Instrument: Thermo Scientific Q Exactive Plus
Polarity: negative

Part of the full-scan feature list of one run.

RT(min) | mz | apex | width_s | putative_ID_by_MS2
12.75 | 194.0823 | 2.9e6 | 3 |
12.75 | 489.1305 | 2.0e6 | 3 |
12.78 | 385.3072 | 2.6e6 | 9 |
12.78 | 741.1460 | 1.1e6 | 3 |
12.82 | 112.9856 | 3.3e6 | 14 |
12.82 | 571.1136 | 1.4e6 | 4 |
12.84 | 489.1306 | 3.3e6 | 2 |
12.85 | 190.9286 | 1.4e6 | 12 |
12.88 | 438.2625 | 5.7e6 | 3 |
12.90 | 449.3272 | 1.3e6 | 3 |
12.90 | 495.3328 | 1.1e6 | 3 |
12.92 | 563.1194 | 1.9e6 | 3 |
12.93 | 268.1920 | 1.1e6 | 6 | C15H26NO3-
12.94 | 553.1431 | 1.6e6 | 3 |
12.95 | 256.1919 | 1.1e7 | 4 |
12.95 | 383.3279 | 2.1e6 | 3 |
12.97 | 341.2445 | 2.8e7 | 4 | C18H33N2O4-
12.97 | 438.2628 | 8.6e6 | 4 |
12.97 | 309.2073 | 3.5e6 | 3 |
12.98 | 653.1512 | 4.3e6 | 3 |
12.98 | 999.4772 | 1.2e6 | 2 |
12.98 | 648.4845 | 1.1e6 | 3 | C38H66NO7-
13.00 | 437.2907 | 1.4e8 | 4 |
13.00 | 783.6004 | 7.2e7 | 3 |
13.00 | 391.2848 | 1.7e7 | 4 |
13.00 | 805.5831 | 4.7e6 | 4 |
13.00 | 733.5371 | 4.4e6 | 3 |
13.00 | 285.2072 | 1.2e6 | 3 |
13.00 | 454.2808 | 1.1e6 | 4 |
13.01 | 476.3016 | 3.5e6 | 4 |
13.02 | 481.3533 | 9.3e6 | 3 |
13.02 | 459.2728 | 2.2e6 | 6 | C25H40NaO6-
13.02 | 617.1550 | 1.1e6 | 4 |
13.08 | 315.2542 | 2.1e6 | 3 |
13.08 | 409.3437 | 1.6e6 | 3 |
13.10 | 435.2752 | 1.2e7 | 3 | C25H39O6-
13.10 | 389.2696 | 1.6e6 | 3 |
13.10 | 497.2944 | 1.3e6 | 5 |
13.12 | 533.1205 | 3.2e6 | 3 |
13.14 | 112.9856 | 2.8e6 | 17 |
13.16 | 415.2817 | 1.2e6 | 4 | C21H39N2O6-
13.17 | 452.2785 | 4.7e6 | 3 |
13.19 | 112.9856 | 3.0e6 | 4 |
13.19 | 597.1327 | 3.0e6 | 3 |
13.19 | 540.3307 | 2.8e6 | 3 |
13.21 | 481.3535 | 5.6e6 | 3 |
13.21 | 309.1532 | 1.4e6 | 2 |
13.23 | 449.3271 | 4.3e6 | 2 |
13.23 | 495.3327 | 3.1e6 | 2 | C28H47O7-
13.24 | 295.2277 | 3.2e6 | 2 |
13.24 | 720.5420 | 2.5e6 | 3 |
13.24 | 338.1950 | 2.1e6 | 3 |
13.27 | 563.4037 | 5.9e6 | 10 | C30H56N2NaO6-
13.28 | 270.2073 | 1.6e9 | 5 | C15H28NO3-
13.28 | 541.4221 | 1.2e9 | 4 | C30H57N2O6-
13.28 | 88.0397 | 1.2e7 | 5 |
13.28 | 226.2177 | 9.5e6 | 5 | C14H28NO-
13.28 | 265.1480 | 8.1e6 | 5 |
13.28 | 316.2129 | 6.5e6 | 6 | C16H30NO5-
13.28 | 135.3564 | 1.9e6 | 4 |
13.28 | 499.3094 | 1.6e6 | 5 | C27H47O6S-
13.28 | 536.3646 | 1.4e6 | 3 |
13.29 | 452.2782 | 1.4e7 | 4 |
13.29 | 723.4928 | 2.2e6 | 3 |
13.29 | 370.1326 | 1.7e6 | 8 |
13.30 | 97.4389 | 1.7e6 | 5 |
13.33 | 765.5622 | 7.5e6 | 3 |
13.33 | 297.1530 | 1.1e6 | 10 |
13.34 | 540.3308 | 2.3e6 | 4 |
13.36 | 355.2239 | 5.4e6 | 13 | C18H31N2O5-
13.36 | 333.2030 | 1.3e6 | 11 |
13.37 | 597.1324 | 2.4e6 | 4 |
13.40 | 377.2058 | 1.1e6 | 12 |
13.41 | 338.1950 | 3.5e6 | 12 |
13.41 | 661.1452 | 2.5e6 | 5 |
13.46 | 233.1547 | 3.7e6 | 3 |
13.46 | 725.1575 | 1.4e6 | 4 |
13.49 | 436.2832 | 1.9e6 | 3 | C21H43NO6P-
13.58 | 297.2434 | 1.6e7 | 2 |
13.59 | 328.2495 | 1.2e6 | 3 |
13.59 | 84.0090 | 1.1e6 | 18 |
13.61 | 284.2232 | 1.5e7 | 3 |
13.61 | 725.1579 | 1.1e6 | 3 |
13.78 | 84.0090 | 1.8e6 | 2 |
13.81 | 84.0090 | 2.2e6 | 6 |
13.82 | 311.2018 | 1.1e6 | 3 | C21H27O2-
13.86 | 347.1716 | 1.1e7 | 3 | C16H27O8-
13.86 | 250.1449 | 3.5e6 | 3 |
13.86 | 386.1825 | 1.5e6 | 3 |
13.93 | 299.2587 | 3.2e7 | 4 |
13.93 | 367.2466 | 1.2e6 | 4 |
13.95 | 298.2388 | 4.2e7 | 4 |
13.95 | 383.2551 | 2.2e6 | 4 | C20H35N2O5-
13.95 | 597.4848 | 2.1e6 | 3 |
13.95 | 598.5053 | 1.7e6 | 3 | C35H68NO6-
13.95 | 366.2262 | 1.5e6 | 4 |
14.02 | 368.2807 | 4.6e6 | 2 |
14.02 | 480.3097 | 1.2e6 | 4 |
14.07 | 326.2336 | 1.8e6 | 3 |
14.07 | 311.1687 | 1.3e6 | 16 |
